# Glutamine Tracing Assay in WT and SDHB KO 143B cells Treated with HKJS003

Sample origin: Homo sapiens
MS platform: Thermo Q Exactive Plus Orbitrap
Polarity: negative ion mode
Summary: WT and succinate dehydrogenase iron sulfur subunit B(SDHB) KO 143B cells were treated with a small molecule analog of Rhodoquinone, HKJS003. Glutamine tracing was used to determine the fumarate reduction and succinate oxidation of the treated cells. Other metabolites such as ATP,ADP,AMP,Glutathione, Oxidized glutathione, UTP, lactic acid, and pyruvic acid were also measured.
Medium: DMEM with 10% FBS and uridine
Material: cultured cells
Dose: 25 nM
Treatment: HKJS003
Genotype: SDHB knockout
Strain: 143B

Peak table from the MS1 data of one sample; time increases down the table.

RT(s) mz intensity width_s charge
464 295.055 6.7e4 7 -
466 246.922 2.1e5 7 -
466 185.118 1.1e5 74 -
466 119.946 7.2e4 7 -
466 151.039 6.2e4 7 -
466 233.968 5.7e4 6 -
466 214.931 5.4e4 6 -
466 210.945 5.4e4 6 -
466 155.071 5.0e4 7 -
466 329.006 6.5e4 5 -
467 71.012 3.4e5 6 -
467 178.006 2.8e5 7 -
467 293.011 2.4e5 7 1
467 119.060 1.6e5 23 -
467 237.089 1.4e5 4 -
467 146.054 1.3e5 21 -
467 142.040 1.2e5 23 -
467 158.071 1.2e5 16 -
467 169.051 1.2e5 14 -
467 205.072 1.1e5 32 -
467 218.104 9.9e4 49 -
467 213.078 8.7e4 40 -
467 257.116 8.7e4 4 -
467 126.055 8.2e4 39 -
467 213.149 7.8e4 10 -
467 218.068 5.9e4 7 -
467 187.073 5.8e4 6 -
467 173.118 5.4e4 6 -
467 222.078 5.3e4 7 -
467 268.096 5.2e4 4 -
467 227.093 5.1e4 4 -
467 199.098 5.0e4 10 -
467 235.965 4.8e4 6 -
467 317.050 1.3e5 4 -
467 330.004 5.8e4 7 -
468 239.140 1.0e5 51 -
468 182.963 9.2e4 27 -
468 80.010 8.0e4 10 -
468 113.060 7.2e4 29 -
468 105.037 5.2e4 14 -
468 248.071 4.9e4 16 -
470 133.991 2.6e5 37 -
470 212.054 2.6e5 10 -
470 158.043 1.7e5 10 -
470 172.142 8.6e4 7 -
470 144.066 7.5e4 32 -
470 300.130 6.9e4 4 -
470 303.055 6.9e4 6 -
470 155.107 5.9e4 14 -
470 302.073 4.9e4 10 -
470 281.073 2.3e5 7 1
470 347.075 2.0e5 11 -
470 400.131 1.8e5 7 1
470 553.128 5.1e4 7 1
471 203.028 1.8e5 10 -
471 134.071 1.7e5 23 -
471 116.927 1.3e5 17 -
471 275.065 1.2e5 8 -
471 378.137 1.1e5 7 1
471 191.093 1.1e5 13 -
471 238.109 8.7e4 22 -
471 349.072 8.0e4 11 -
471 148.062 7.0e4 7 -
471 141.066 6.6e4 10 -
471 414.083 6.1e4 7 -
471 126.019 6.0e4 10 -
471 97.110 4.7e4 7 -
472 412.088 1.4e5 9 -
472 293.029 1.1e5 7 -
472 422.114 9.1e4 7 -
472 413.085 7.5e4 9 -
472 505.248 7.1e4 10 1
472 329.139 7.0e4 9 -
472 686.100 4.8e4 10 -
473 292.017 1.7e5 10 -
473 119.047 1.5e5 11 -
473 249.109 1.4e5 10 -
473 194.049 1.3e5 11 -
473 358.136 1.0e5 9 1
473 186.038 9.7e4 9 -
473 340.071 9.4e4 9 -
473 110.975 8.9e4 20 -
473 238.010 8.3e4 7 -
473 137.986 8.2e4 19 -
473 491.233 8.1e4 10 1
473 119.072 7.0e4 6 -
473 147.055 5.0e4 6 -
473 664.119 2.6e5 11 1
473 463.094 9.0e4 16 1
473 445.083 6.8e4 28 -
474 305.104 2.4e5 9 -
474 78.958 2.1e5 9 -
474 175.072 1.0e5 13 -
474 374.094 8.6e4 10 -
474 277.033 6.0e4 11 -
474 145.086 5.8e4 29 -
474 331.555 5.7e4 4 -
474 546.173 1.3e5 15 -
474 295.103 1.3e5 8 -
476 430.157 3.5e5 9 1
476 118.046 2.4e5 11 -
476 108.038 1.8e5 29 -
476 76.003 1.8e5 14 -
476 94.003 1.8e5 9 -
476 115.014 1.7e5 7 -
476 117.020 1.4e5 13 -
476 165.077 1.4e5 16 -
476 120.019 1.4e5 7 -
476 312.047 1.3e5 7 -
476 156.056 1.3e5 17 -
476 107.037 1.1e5 16 -
476 147.030 1.0e5 11 -
476 98.035 1.0e5 10 -
476 199.073 9.6e4 11 -
476 217.119 9.3e4 10 -
476 151.062 8.4e4 10 -
476 135.067 8.3e4 13 -
476 141.016 7.6e4 16 -
476 153.030 7.4e4 9 -
476 256.120 6.9e4 13 -
476 108.032 6.9e4 7 -
476 188.093 5.6e4 7 -
476 376.092 5.2e4 9 -
476 105.018 5.2e4 10 -
476 370.113 5.1e4 21 -
476 298.097 6.7e4 9 -
476 499.148 4.9e4 27 -
477 103.998 1.2e5 30 -
477 271.102 1.1e5 7 -
477 548.173 1.1e5 14 -
477 159.030 1.1e5 21 -
477 164.082 9.5e4 17 -
477 94.040 5.5e4 6 -
478 211.083 3.0e5 16 -
478 100.984 1.3e5 31 -
478 74.992 5.2e4 13 -
480 155.058 1.0e5 11 -
480 200.057 1.0e5 19 -
480 238.128 8.1e4 37 -
480 159.102 6.0e4 27 -
480 281.116 5.7e4 4 -
480 84.019 5.3e4 6 -
480 256.084 4.9e4 10 -
480 222.078 4.8e4 4 -
480 240.100 4.7e4 3 -
480 307.115 7.6e4 20 -
481 192.988 3.1e5 13 -
481 162.076 2.9e5 11 -
481 169.097 2.2e5 17 -
481 359.120 2.1e5 13 1
481 93.045 1.7e5 16 -
481 95.013 1.2e5 24 -
481 349.162 1.1e5 11 -
481 319.092 9.2e4 13 -
481 228.990 8.7e4 20 -
481 417.188 8.0e4 21 1
481 397.116 7.4e4 11 -
482 310.126 3.8e5 7 1
482 282.066 1.2e5 20 1
482 644.269 5.8e4 9 -
482 354.073 5.3e4 16 -
483 334.126 3.7e5 10 1
483 152.995 3.6e5 11 -
483 181.026 2.5e5 13 -
483 230.019 1.8e5 10 -
483 110.071 1.2e5 16 -
483 411.165 1.0e5 12 -
483 693.263 8.5e4 10 1
483 311.110 6.9e4 10 -
483 473.240 6.0e4 14 -
483 314.113 5.8e4 10 -
483 228.064 8.8e4 11 -
483 418.149 6.1e4 13 -
483 376.138 5.6e4 13 -
483 385.116 5.4e4 16 -
484 436.159 3.4e5 12 1
484 316.117 3.3e5 12 1
484 125.000 2.2e5 11 -
484 428.215 1.5e5 13 1
484 114.027 9.9e4 20 -
484 213.017 9.3e4 10 -
484 117.074 9.0e4 29 -
484 442.125 8.2e4 10 -
484 282.092 7.2e4 10 -
484 172.142 7.2e4 7 -
484 158.081 7.1e4 9 -
484 127.075 6.9e4 27 -
484 575.199 6.4e4 9 -
484 513.199 1.1e5 9 1
484 346.127 1.1e5 13 -
484 317.112 7.4e4 14 -
486 167.011 1.2e5 11 -
486 178.061 1.1e5 17 -
486 227.992 8.0e4 17 -
486 199.133 7.8e4 14 -
486 141.091 7.8e4 33 -
486 135.011 5.5e4 7 -
486 295.043 4.9e4 9 -
486 305.124 1.0e5 6 -
486 300.086 6.7e4 13 -
487 136.990 2.3e5 37 -
487 125.023 1.3e5 33 -
487 72.992 1.2e5 30 -
487 284.062 5.5e4 4 -
487 241.072 7.3e4 11 -
487 262.084 4.8e4 10 -
488 194.083 3.8e5 11 -
488 325.126 3.0e5 10 -
488 666.279 1.8e5 6 1
488 176.056 1.7e5 11 -
488 403.195 1.2e5 9 1
488 99.008 1.1e5 30 -
488 402.165 1.0e5 7 -
488 349.047 9.7e4 11 -
488 99.044 8.0e4 33 -
488 346.068 6.2e4 9 -
488 347.052 5.0e4 11 -
489 392.158 1.1e5 16 -
489 638.214 9.5e4 7 1
489 313.123 7.8e4 16 -
489 556.174 6.4e4 8 -
489 584.239 5.4e4 8 -
490 304.071 3.7e5 10 -
490 331.132 2.9e5 10 -
490 152.010 2.7e5 6 -
490 427.127 1.8e5 10 1
490 112.039 1.8e5 44 -
490 225.061 1.7e5 14 -
490 191.019 1.7e5 37 -
490 209.094 1.3e5 14 -
490 132.019 1.0e5 21 -
490 252.100 9.8e4 4 -
490 242.069 6.2e4 6 -
490 245.116 6.1e4 4 -
490 246.076 5.8e4 11 -
490 426.131 5.5e4 10 -
490 392.104 5.3e4 7 -
490 382.550 5.1e4 9 -
490 555.155 1.2e5 7 -
490 554.159 6.3e4 8 -
490 528.107 5.2e4 8 -
491 502.176 2.7e5 8 1
491 98.035 1.2e5 8 -
491 160.062 1.1e5 11 -
491 110.043 1.1e5 6 -
491 408.172 1.1e5 8 -
491 501.179 7.2e4 10 -
491 438.137 6.1e4 10 -
493 383.100 3.0e5 10 1
493 165.019 2.2e5 21 -
493 340.122 1.6e5 8 -
493 123.999 1.4e5 7 -
493 166.017 1.4e5 6 -
493 364.092 1.3e5 13 -
493 382.048 1.2e5 8 1
493 123.044 1.2e5 36 -
493 305.065 1.0e5 10 -
493 288.076 8.2e4 12 -
493 115.050 8.1e4 6 -
493 348.050 8.0e4 10 -
493 234.076 7.4e4 4 -
493 446.131 6.4e4 8 -
493 230.068 6.3e4 14 -
493 432.130 6.2e4 7 -
493 270.066 5.7e4 8 -
493 506.126 5.6e4 7 -
493 306.068 5.3e4 4 -
493 407.080 4.9e4 10 -
493 339.125 4.7e4 6 -
493 286.060 3.1e5 10 1
493 447.126 1.3e5 10 -
493 363.062 5.1e4 17 -
494 97.110 1.3e5 17 -
494 382.104 9.1e4 8 -
494 286.978 7.9e4 16 -
494 327.191 6.8e4 10 -
494 335.096 6.6e4 18 -
494 437.117 6.6e4 14 -
494 471.070 6.2e4 7 -
494 241.072 5.6e4 6 -
494 457.183 5.4e4 6 -
494 227.093 4.9e4 4 -
494 344.147 4.8e4 10 -
494 464.141 1.1e5 10 -
495 219.064 2.8e5 11 -
495 106.980 1.5e5 14 -
495 83.013 1.4e5 8 -
495 222.074 1.2e5 9 -
495 190.028 1.1e5 10 -
495 320.124 1.0e5 23 -
495 108.044 9.3e4 37 -
495 76.051 9.2e4 6 -
495 788.119 8.3e4 8 -
495 251.105 8.2e4 14 -
495 241.012 6.9e4 14 -
495 250.085 5.8e4 4 -
497 125.003 3.5e5 13 -
497 150.078 2.4e5 14 -
497 221.077 2.3e5 8 -
497 464.179 2.1e5 20 1
497 150.072 1.5e5 11 -
497 81.952 1.4e5 7 -
497 232.084 1.3e5 4 -
497 229.084 1.2e5 14 -
497 326.131 1.2e5 21 -
497 250.094 1.2e5 4 1
497 127.014 1.1e5 18 -
497 282.252 1.1e5 4 -
497 266.116 1.1e5 4 -
497 304.150 1.0e5 4 -
497 326.038 1.0e5 23 -
497 165.040 9.4e4 8 -
497 188.093 8.7e4 8 -
497 236.078 8.3e4 17 -
497 238.084 8.0e4 4 -
497 254.105 7.4e4 4 -
497 271.095 7.1e4 4 -
497 222.079 7.0e4 11 -
497 226.084 6.3e4 4 -
497 418.001 6.0e4 13 -
497 280.096 5.9e4 6 -
497 487.085 5.7e4 10 -
497 231.088 5.6e4 4 -
497 698.079 5.3e4 7 -
497 408.044 4.8e4 4 -
497 488.082 4.7e4 7 -
497 257.078 1.3e5 10 -
497 236.096 1.1e5 13 -
497 321.123 1.1e5 8 -
497 515.151 5.8e4 17 -
497 516.147 5.4e4 11 -
497 362.071 5.0e4 10 -
497 486.088 4.9e4 13 -
498 787.118 3.1e5 11 -
498 146.058 2.7e5 14 -
498 133.064 2.7e5 16 -
498 277.088 2.5e5 13 -
498 123.997 2.1e5 10 -
498 105.063 1.9e5 13 -
498 196.062 1.8e5 13 -
498 103.047 1.8e5 16 -
498 361.073 1.5e5 11 -
498 73.568 9.9e4 10 -
498 361.092 6.4e4 8 -
498 327.123 6.2e4 6 -
498 280.105 5.4e4 11 -
498 276.092 5.0e4 3 -
499 543.045 7.6e4 14 1
500 216.089 3.5e5 21 -
500 815.183 3.0e5 11 -
500 136.055 2.7e5 6 -
500 117.019 2.5e5 6 -
500 184.062 2.4e5 17 -
500 156.056 2.4e5 17 -
500 108.038 2.3e5 14 -
500 241.084 2.2e5 4 -
500 200.094 2.1e5 8 -
500 89.013 2.1e5 16 -
500 212.094 1.9e5 6 -
500 169.051 1.9e5 17 -
500 135.019 1.8e5 13 -
500 174.067 1.7e5 17 -
500 105.050 1.6e5 11 -
500 514.153 1.5e5 11 -
500 230.105 1.4e5 5 -
500 155.035 1.4e5 8 -
500 119.060 1.3e5 23 -
500 224.094 1.3e5 5 -
500 172.051 1.3e5 13 -
500 180.066 1.3e5 7 -
500 363.161 1.2e5 14 -
500 507.151 1.0e5 17 1
500 230.068 9.6e4 6 -
500 115.029 9.5e4 14 -
500 273.000 8.7e4 14 -
500 480.202 8.3e4 17 -
500 245.079 7.5e4 4 -
500 282.111 7.0e4 11 -
500 292.059 7.0e4 4 -
500 248.115 6.7e4 3 -
500 239.068 6.5e4 11 -
500 294.111 6.4e4 6 -
500 313.175 6.2e4 11 -
500 268.095 6.2e4 7 -
500 256.085 6.2e4 4 -
500 446.067 5.8e4 14 -
500 417.211 5.2e4 17 -
500 238.073 4.9e4 3 -
500 665.095 7.7e4 13 1
501 147.030 2.2e5 7 -
501 200.057 1.9e5 10 -
501 120.019 1.8e5 10 -
501 116.034 1.7e5 21 -
501 161.082 1.7e5 20 -
501 174.078 1.6e5 16 -
501 178.061 1.5e5 14 -
501 162.078 1.4e5 14 -
501 203.057 1.3e5 10 -
501 96.055 1.2e5 48 -
501 191.093 1.2e5 13 -
